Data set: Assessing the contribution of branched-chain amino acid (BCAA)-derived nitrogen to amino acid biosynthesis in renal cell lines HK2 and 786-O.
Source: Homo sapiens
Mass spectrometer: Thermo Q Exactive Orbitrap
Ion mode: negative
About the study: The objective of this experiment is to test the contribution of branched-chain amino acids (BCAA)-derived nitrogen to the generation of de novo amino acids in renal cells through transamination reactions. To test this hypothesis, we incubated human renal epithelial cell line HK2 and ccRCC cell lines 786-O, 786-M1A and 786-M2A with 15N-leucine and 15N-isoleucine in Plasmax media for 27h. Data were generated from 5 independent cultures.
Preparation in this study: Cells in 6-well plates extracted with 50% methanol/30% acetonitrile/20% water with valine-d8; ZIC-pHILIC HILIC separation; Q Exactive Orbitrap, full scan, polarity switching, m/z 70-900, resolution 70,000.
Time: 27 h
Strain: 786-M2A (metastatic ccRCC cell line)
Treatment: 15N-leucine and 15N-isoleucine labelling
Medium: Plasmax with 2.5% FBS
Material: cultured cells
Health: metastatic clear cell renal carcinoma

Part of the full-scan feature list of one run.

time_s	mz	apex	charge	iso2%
644	99.045	1.6e5	-	-
644	100.040	1.5e5	-	-
644	110.024	1.4e5	-	-
644	246.967	1.3e5	-	-
644	186.025	1.0e5	-	-
645	383.083	5.5e5	-	-
645	96.009	2.6e5	-	-
645	405.065	1.8e5	-	-
645	665.106	1.6e5	-	-
645	429.103	1.6e5	-	-
645	102.046	9.6e4	-	-
645	360.041	9.2e4	-	-
645	170.028	7.9e4	-	-
645	140.011	5.1e4	-	-
646	236.030	4.7e5	-	-
646	261.072	4.3e5	-	-
646	80.965	2.8e5	-	-
646	225.099	2.5e5	-	-
646	684.083	2.2e5	1	-
646	243.062	1.7e5	-	-
646	384.079	1.6e5	-	-
646	574.100	1.2e5	-	-
646	451.086	1.1e5	-	-
646	242.103	1.1e5	-	-
646	465.990	1.0e5	-	-
646	565.096	7.3e4	-	-
647	103.999	6.2e5	-	-
647	388.013	4.9e5	1	-
647	116.928	3.3e5	-	-
647	471.104	2.5e5	-	-
647	215.046	9.9e4	-	-
647	122.967	9.1e4	-	-
647	270.005	9.1e4	-	-
647	152.995	6.5e4	-	-
647	353.028	5.6e4	-	-
647	245.102	5.6e4	-	-
647	240.045	5.2e4	-	-
649	121.040	5.6e5	-	-
649	321.007	2.7e5	1	-
649	146.062	2.6e5	-	-
